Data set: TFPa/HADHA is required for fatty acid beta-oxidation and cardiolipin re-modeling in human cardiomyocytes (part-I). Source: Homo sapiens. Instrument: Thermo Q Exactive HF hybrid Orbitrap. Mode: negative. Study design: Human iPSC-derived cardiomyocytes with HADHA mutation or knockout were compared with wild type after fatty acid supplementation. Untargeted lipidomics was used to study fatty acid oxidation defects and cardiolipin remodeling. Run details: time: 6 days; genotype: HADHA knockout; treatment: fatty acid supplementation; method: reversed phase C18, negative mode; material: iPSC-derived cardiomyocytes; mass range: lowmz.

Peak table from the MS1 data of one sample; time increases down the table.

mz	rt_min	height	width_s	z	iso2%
376.216	0.48	7.4e5	2	1	-
372.239	0.48	5.0e5	2	-	-
388.234	0.48	4.7e5	2	-	-
129.975	0.48	2.9e5	5	-	-
378.276	0.48	2.0e5	2	-	-
402.250	0.48	1.8e5	4	-	-
270.208	0.48	1.7e5	1	-	-
128.958	0.48	1.5e5	4	-	-
138.019	0.49	5.8e5	2	-	-
389.229	0.49	3.0e5	1	-	-
362.211	0.49	1.9e5	3	-	-
181.973	0.49	1.8e5	3	-	-
254.912	0.49	1.7e5	1	-	-
123.019	0.49	1.4e5	4	-	-
213.149	0.49	1.4e5	2	-	-
212.132	0.49	7.3e5	8	-	-
116.927	0.49	5.9e5	2	-	-
166.978	0.49	3.1e5	2	-	-
212.065	0.50	8.4e5	7	-	-
212.059	0.50	3.7e5	11	-	-
150.001	0.50	3.6e5	3	-	-
199.076	0.50	2.9e5	2	-	-
236.078	0.50	1.4e5	3	-	-
239.129	0.51	7.9e5	2	-	-
212.017	0.51	6.8e5	5	-	-
250.048	0.51	2.6e5	2	-	-
417.156	0.51	2.4e5	2	-	-
215.165	0.51	1.3e5	2	-	-
146.965	0.51	6.9e5	2	-	-
143.107	0.51	4.0e5	2	-	-
157.051	0.51	2.8e5	118	-	-
152.034	0.51	2.0e5	2	-	-
195.138	0.51	2.0e5	3	-	-
378.205	0.51	1.5e5	4	-	-
160.935	0.52	2.5e5	5	-	-
405.225	0.52	1.2e5	4	-	-
365.118	0.54	1.9e5	3	-	-
171.946	0.54	1.7e5	2	-	-
368.245	0.54	1.6e5	3	-	-
194.905	0.54	1.4e5	6	-	-
402.261	0.54	3.9e5	2	-	-
375.241	0.54	3.1e5	2	-	-
218.006	0.54	1.4e5	5	-	-
185.111	0.55	3.0e5	3	1	-
116.971	0.55	2.4e5	7	-	-
390.287	0.55	2.1e5	4	-	-
394.263	0.55	1.4e5	5	-	-
116.933	0.55	1.3e5	2	-	-
366.242	0.55	1.3e5	4	-	-
215.895	0.55	1.3e5	7	-	-
212.128	0.56	6.2e5	7	-	-
322.202	0.56	4.2e5	2	-	-
143.990	0.56	2.2e5	8	-	-
385.198	0.56	1.6e5	2	-	-
241.181	0.56	1.5e5	3	-	-
372.276	0.57	7.5e5	7	1	-
143.915	0.57	5.1e5	4	-	-
348.231	0.57	2.4e5	3	-	-
358.260	0.57	2.2e5	6	-	-
312.255	0.57	1.3e5	2	-	-
212.133	0.57	5.6e5	5	1	-
381.228	0.57	5.1e5	3	1	-
119.946	0.57	3.0e5	6	-	-
367.213	0.57	2.2e5	3	-	-
374.255	0.57	2.2e5	4	-	-
212.097	0.57	1.3e5	4	-	-
388.271	0.58	8.3e5	4	1	-
212.056	0.58	2.0e5	7	-	-
310.239	0.58	1.7e5	3	-	-
356.244	0.59	4.4e5	4	-	-
273.092	0.59	3.9e5	3	-	-
364.226	0.59	3.6e5	4	1	32
346.216	0.59	3.0e5	4	1	-
391.245	0.59	2.3e5	4	-	-
373.234	0.59	2.0e5	4	-	-
389.229	0.59	1.5e5	3	-	-
121.943	0.59	1.2e5	4	-	-
404.266	0.60	3.5e5	3	-	-
380.221	0.60	3.0e5	2	-	-
407.240	0.60	2.5e5	2	-	-
386.255	0.60	8.3e5	4	1	-
297.153	0.60	7.3e5	3	1	-
239.059	0.60	4.3e5	2	-	-
362.211	0.60	3.3e5	3	-	-
159.975	0.60	2.8e5	8	-	-
267.196	0.60	2.7e5	2	-	-
534.228	0.61	8.2e5	5	1	-
212.130	0.61	7.3e5	9	-	-
492.181	0.61	5.4e5	4	-	-
117.927	0.61	3.5e5	8	-	-
188.971	0.61	1.4e5	6	-	-
357.248	0.61	1.4e5	3	-	-
377.273	0.62	9.7e5	4	-	-
108.569	0.62	6.5e5	2	-	-
132.019	0.62	6.0e5	23	-	-
372.239	0.62	4.2e5	3	-	-
202.987	0.62	4.2e5	19	-	-
132.056	0.62	3.5e5	26	-	-
315.254	0.62	3.4e5	1	-	-
108.817	0.62	3.2e5	2	-	-
116.024	0.62	3.1e5	60	-	-
102.555	0.62	3.1e5	3	-	-
324.218	0.62	2.4e5	3	-	-
199.170	0.62	1.9e5	3	-	-
108.819	0.62	1.7e5	2	-	-
102.557	0.62	1.4e5	3	-	-
105.062	0.63	6.0e5	3	-	-
358.213	0.63	5.5e5	2	-	-
459.261	0.63	5.2e5	2	-	-
289.179	0.63	5.0e5	2	-	-
809.520	0.63	2.1e5	2	-	-
448.245	0.63	1.3e5	2	-	-
105.313	0.63	1.2e5	2	-	-
446.312	0.63	9.5e5	2	-	-
212.021	0.63	6.7e5	3	-	-
142.040	0.65	2.9e5	36	-	-
171.138	0.65	9.1e5	2	-	-
134.894	0.65	7.7e5	4	-	-
120.056	0.65	4.7e5	11	-	-
234.975	0.65	3.4e5	105	-	-
136.891	0.65	3.1e5	4	-	-
156.980	0.65	1.9e5	5	-	-
346.215	0.65	1.9e5	2	-	-
365.118	0.65	1.9e5	2	-	-
114.933	0.65	1.6e5	8	-	-
173.104	0.65	1.2e5	11	-	-
341.244	0.66	1.3e5	4	-	-
141.000	0.67	4.4e5	4	-	-
368.245	0.67	2.0e5	4	-	-
211.134	0.67	1.3e5	2	-	-
619.289	0.68	2.3e5	2	-	-
162.838	0.68	1.3e5	4	-	-
293.212	0.68	3.3e5	2	-	-
448.283	0.68	1.5e5	3	-	-
143.915	0.69	7.2e5	6	-	-
496.328	0.69	3.0e5	2	-	-
428.302	0.69	2.9e5	2	-	-
119.946	0.69	2.7e5	5	-	-
397.234	0.70	3.5e5	3	1	-
383.219	0.70	1.6e5	3	-	-
373.190	0.70	1.5e5	2	-	-
350.247	0.71	9.2e5	2	1	32
360.276	0.71	5.8e5	3	-	-
458.313	0.71	4.5e5	2	1	-
400.209	0.71	2.2e5	3	-	-
401.266	0.71	1.9e5	2	-	-
314.270	0.71	1.7e5	3	-	-
285.164	0.72	9.0e5	1	-	-
141.000	0.72	4.9e5	11	-	-
366.242	0.72	3.9e5	2	-	-
404.241	0.72	2.8e5	3	1	-
170.118	0.72	2.6e5	2	-	-
377.221	0.72	2.3e5	3	-	-
393.261	0.72	2.3e5	2	-	-
376.270	0.72	1.9e5	2	-	-
197.097	0.72	7.8e5	1	-	-
358.260	0.72	6.8e5	2	-	-
388.271	0.72	4.8e5	2	1	-
348.231	0.72	4.7e5	2	-	-
225.149	0.72	4.7e5	1	-	-
312.254	0.72	3.2e5	2	-	-
308.223	0.72	2.7e5	5	-	-
364.226	0.72	2.2e5	2	-	-
310.239	0.72	1.8e5	2	-	-
330.265	0.72	1.6e5	2	-	-
344.135	0.72	1.4e5	2	-	-
353.200	0.72	1.2e5	1	-	-
185.154	0.73	8.1e5	2	-	-
356.245	0.73	7.7e5	2	-	-
292.228	0.73	5.0e5	2	-	-
346.216	0.73	3.0e5	2	-	-
450.299	0.73	2.5e5	1	-	-
296.259	0.73	2.1e5	1	-	-
399.250	0.73	2.0e5	2	-	-
331.268	0.73	1.7e5	4	-	-
350.228	0.73	1.5e5	2	-	-
115.029	0.73	1.3e5	18	-	-
385.234	0.73	1.3e5	1	-	-
118.040	0.74	5.1e5	9	-	-
223.170	0.74	3.4e5	2	-	-
332.236	0.74	2.3e5	2	-	-
116.933	0.74	1.6e5	9	-	-
205.123	0.74	1.5e5	2	-	-
369.241	0.74	1.5e5	4	-	-
111.019	0.74	1.4e5	8	-	-
120.056	0.75	4.6e5	3	-	-
139.039	0.75	3.7e5	3	-	-
160.841	0.75	2.0e5	8	-	-
246.981	0.75	1.8e5	10	-	-
162.838	0.75	1.7e5	9	-	-
118.040	0.77	4.4e5	2	-	-
212.056	0.77	2.2e5	13	-	-
121.943	0.77	1.5e5	9	-	-
127.000	0.78	6.9e5	2	-	-
119.946	0.78	4.3e5	7	-	-
212.014	0.78	3.9e5	4	-	-
116.971	0.78	2.9e5	9	-	-
212.134	0.79	5.8e5	8	1	-
143.990	0.79	2.1e5	8	-	-
118.040	0.80	4.8e5	7	-	-
143.915	0.81	7.3e5	14	-	-
100.932	0.82	9.4e5	5	-	-
498.344	0.82	7.0e5	3	1	-
295.228	0.82	4.7e5	3	1	-
484.328	0.82	1.5e5	3	-	-
212.022	0.84	4.0e5	4	-	-
399.250	0.84	1.7e5	5	1	-
131.035	0.84	1.5e5	12	-	-
356.245	0.84	1.3e5	4	-	-
325.184	0.84	5.1e5	6	1	-
122.035	0.84	2.7e5	18	-	-
430.318	0.85	1.6e5	4	1	-
352.249	0.85	1.5e5	7	-	-
227.201	0.87	5.0e5	5	-	-
212.059	0.88	3.9e5	22	-	-
212.052	0.88	1.3e5	10	-	-
212.100	0.89	1.7e5	3	-	-
211.227	0.90	1.9e5	4	-	-
215.897	0.90	1.5e5	4	-	-
100.932	0.91	8.6e5	2	-	-
332.236	0.91	3.4e5	7	1	27
450.299	0.91	3.0e5	4	1	24
353.232	0.91	2.5e5	5	1	-
343.268	0.91	2.1e5	8	-	-
212.926	0.91	2.0e5	4	-	-
542.331	0.91	1.7e5	4	-	-
296.259	0.91	1.4e5	9	-	-
414.323	0.91	1.3e5	4	-	-
358.287	0.91	1.3e5	6	-	-
133.013	0.91	1.2e5	4	-	-
208.352	0.92	1.3e5	4	-	-
199.170	0.93	9.1e5	6	1	-
212.065	0.93	7.6e5	21	-	-
273.092	0.93	1.6e5	4	-	-
524.359	0.93	1.4e5	4	-	-
545.187	0.94	4.1e5	5	1	39
572.206	0.94	2.5e5	5	-	-
121.040	0.94	2.4e5	28	-	-
555.215	0.94	1.5e5	7	1	-
253.217	0.95	9.6e5	6	1	-
118.040	0.95	4.9e5	4	-	-
569.231	0.95	4.2e5	5	1	-
350.228	0.95	3.9e5	7	-	-
181.009	0.95	1.3e5	5	-	-
442.317	0.95	1.3e5	4	-	-
457.338	0.95	1.2e5	5	-	-
225.186	0.96	1.5e5	7	-	-
116.927	0.96	9.7e5	3	-	-
349.235	0.96	2.3e5	7	-	-
342.265	0.97	9.0e5	8	-	-
357.284	0.97	8.6e5	8	-	-
456.334	0.97	5.3e5	6	-	-
141.000	0.97	5.0e5	16	-	-
375.250	0.97	2.9e5	9	-	-
480.334	0.97	1.9e5	5	-	-
277.217	0.98	5.4e5	5	1	-
312.255	0.98	1.7e5	7	-	-
353.212	0.99	3.6e5	6	1	-
339.200	0.99	8.1e5	5	1	-
120.056	0.99	4.9e5	16	-	-
359.264	0.99	4.0e5	7	1	-
466.365	0.99	2.6e5	5	1	-
503.334	0.99	1.6e5	5	-	-
233.154	1.00	6.7e5	4	1	-
294.244	1.00	6.3e5	8	1	-
340.249	1.00	5.3e5	6	-	-
480.381	1.00	2.8e5	5	1	-
582.363	1.00	2.2e5	5	1	-
365.231	1.00	1.6e5	5	-	-
558.318	1.00	1.5e5	5	-	-
125.090	1.00	1.3e5	4	-	-
509.289	1.01	1.0e6	3	1	-
476.315	1.01	5.9e5	5	1	30
568.347	1.01	2.8e5	5	1	-
116.933	1.01	1.5e5	18	-	-
330.221	1.01	1.4e5	5	-	-
554.331	1.01	1.2e5	4	-	-
183.027	1.02	1.2e5	2	-	-
212.015	1.02	5.1e5	3	-	-
212.022	1.02	2.1e5	4	-	-
341.253	1.02	1.2e5	6	-	-
440.338	1.03	1.6e5	4	1	-
118.040	1.04	6.5e5	6	-	-
223.020	1.04	1.2e5	9	-	-
379.248	1.05	4.6e5	6	1	-
132.056	1.05	3.7e5	41	-	-
215.883	1.05	1.3e5	2	-	-
212.018	1.06	7.4e5	2	-	-
468.333	1.07	4.7e5	3	1	-
422.328	1.07	2.4e5	4	-	-
122.035	1.07	2.3e5	3	-	-
564.352	1.07	1.4e5	3	-	-
225.186	1.08	5.5e5	5	1	-
221.154	1.08	3.8e5	4	-	-
550.336	1.08	1.3e5	3	-	-
251.202	1.08	1.4e5	5	-	-
116.927	1.10	1.0e6	4	-	-
250.145	1.10	6.4e5	4	1	-
118.040	1.11	4.6e5	3	-	-
303.233	1.14	3.1e5	5	1	-
526.375	1.14	2.7e5	7	1	-
323.259	1.14	2.0e5	3	-	-
396.312	1.14	1.9e5	4	-	-
456.333	1.15	5.1e5	5	1	-
119.946	1.15	3.1e5	13	-	-
358.296	1.15	2.1e5	9	-	-
246.981	1.15	1.5e5	9	-	-
442.318	1.15	1.3e5	5	-	-
212.021	1.15	6.0e5	4	-	-
213.186	1.15	3.0e5	5	1	-
212.055	1.15	2.5e5	11	-	-
212.133	1.16	6.7e5	2	1	-
528.273	1.18	9.9e5	4	1	-
118.040	1.18	5.0e5	5	-	-
134.894	1.18	4.8e5	11	-	-
136.891	1.18	1.5e5	5	-	-
160.841	1.18	1.4e5	10	-	-
162.838	1.19	1.3e5	12	-	-
212.065	1.20	8.0e5	15	-	-
212.130	1.20	7.7e5	13	-	-
212.016	1.20	5.9e5	6	-	-
212.059	1.20	3.6e5	26	-	-
486.260	1.20	2.5e5	4	1	-
532.266	1.20	1.9e5	4	1	-
604.241	1.20	1.4e5	4	-	-
546.282	1.21	6.2e5	4	1	-
522.237	1.21	3.8e5	4	1	35
549.256	1.21	2.8e5	4	-	-
628.285	1.21	2.4e5	4	1	-
929.566	1.21	1.3e5	3	-	-
116.069	1.21	1.2e5	4	-	-
212.056	1.22	2.2e5	4	-	-
554.347	1.22	1.5e5	4	-	-
251.202	1.23	3.7e5	6	1	-
277.217	1.23	2.4e5	5	-	-
214.080	1.23	5.5e5	70	-	-
118.040	1.25	5.0e5	3	-	-
112.984	1.25	1.9e5	47	-	-
305.249	1.25	1.6e5	3	-	-
122.035	1.26	2.5e5	14	-	-
165.040	1.26	1.6e5	5	-	-
133.013	1.26	1.5e5	7	-	-
564.352	1.27	1.6e5	4	-	-
301.160	1.27	5.7e5	3	1	-
212.021	1.27	4.8e5	3	-	-
356.281	1.27	3.2e5	5	1	-
540.352	1.27	2.3e5	4	-	-
378.338	1.27	2.0e5	4	-	-
550.336	1.27	1.5e5	4	-	-
512.321	1.27	1.2e5	4	-	-
444.333	1.28	9.0e5	4	1	4
398.328	1.28	7.3e5	4	1	-
422.328	1.28	5.2e5	4	1	-
130.040	1.28	4.9e5	150	1	-
468.333	1.28	4.2e5	4	1	-
526.336	1.28	3.0e5	4	1	-
554.289	1.28	1.8e5	3	1	-
516.308	1.28	1.6e5	3	-	-
158.118	1.28	1.5e5	3	-	-
434.304	1.28	1.4e5	3	-	-
438.359	1.28	1.3e5	3	-	-
337.236	1.28	1.2e5	4	-	-
414.359	1.29	2.9e5	3	1	-
188.092	1.29	1.5e5	4	-	-
111.019	1.29	1.4e5	18	-	-
144.102	1.29	1.4e5	4	-	-
132.019	1.29	5.5e5	44	-	-
120.056	1.29	4.9e5	15	1	-
354.338	1.29	2.7e5	3	1	-
118.003	1.29	2.3e5	50	-	-
121.040	1.29	2.0e5	9	-	-
118.040	1.30	5.2e5	7	1	-
344.281	1.30	3.9e5	4	1	-
142.040	1.30	2.3e5	25	-	-
600.324	1.30	2.3e5	6	-	-
299.202	1.31	3.1e5	3	1	-
100.932	1.32	9.2e5	2	-	-
215.896	1.32	1.3e5	3	-	-
301.217	1.32	9.2e5	4	1	-
599.321	1.32	6.5e5	5	-	-
211.227	1.33	1.7e5	3	-	-
212.927	1.33	1.7e5	5	-	-
208.352	1.33	1.3e5	5	-	-
116.927	1.34	7.8e5	4	-	-
127.000	1.34	6.8e5	5	-	-
212.052	1.34	1.4e5	8	-	-
540.331	1.34	4.9e5	4	1	-
134.894	1.34	2.6e5	7	-	-
530.302	1.34	1.4e5	4	-	-
116.971	1.34	1.4e5	7	-	-
116.927	1.35	6.4e5	4	-	-
452.279	1.36	2.8e5	3	1	-
580.362	1.36	2.1e5	3	-	-
524.300	1.36	2.0e5	5	1	-
212.925	1.36	1.7e5	3	-	-
211.230	1.36	1.5e5	4	-	-
570.363	1.36	1.4e5	3	-	-
488.360	1.37	8.4e5	4	1	-
266.179	1.37	1.6e5	5	-	-
212.018	1.38	7.2e5	32	1	4
